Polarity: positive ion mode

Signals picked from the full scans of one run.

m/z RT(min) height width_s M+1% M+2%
398.987 1.15 4.6e1 4 - -
449.846 1.15 4.4e1 3 - -
184.070 1.15 3.4e1 6 - -
450.842 1.16 6.4e1 7 - -
187.980 1.16 5.2e1 11 - -
448.843 1.16 4.3e1 3 - -
378.844 1.16 2.4e1 5 - -
321.958 1.17 8.0e1 5 - -
238.947 1.17 7.8e1 12 - -
113.963 1.17 5.7e1 18 - -
169.974 1.17 5.2e1 13 - -
446.849 1.17 4.4e1 4 - -
298.085 1.17 2.9e1 9 - -
451.844 1.18 4.5e1 7 - -
398.978 1.18 4.5e1 6 - -
454.846 1.18 4.0e1 6 - -
491.864 1.18 3.4e1 4 - -
277.028 1.18 5.6e1 4 - -
317.963 1.18 5.3e1 6 - -
380.842 1.18 3.5e1 4 - -
379.846 1.18 3.0e1 3 - -
171.972 1.18 2.6e1 4 - -
364.985 1.19 8.2e1 4 - -
452.846 1.19 7.2e1 6 - -
234.955 1.19 5.3e1 5 - -
190.950 1.19 4.9e1 3 - -
383.833 1.19 3.6e1 8 - -
336.962 1.19 3.6e1 5 - -
247.036 1.19 2.6e1 4 - -
492.848 1.19 2.6e1 5 - -
157.976 1.20 3.0e1 10 - -
303.937 1.20 2.8e1 4 - -
490.858 1.21 2.5e1 5 - -
262.961 1.22 2.9e1 7 - -
424.983 1.23 2.5e1 4 - -
438.992 1.23 2.9e1 5 - -
113.022 1.23 2.5e1 13 - -
278.959 1.24 8.2e1 7 - -
368.971 1.24 5.4e1 10 - -
275.974 1.24 4.9e1 4 - -
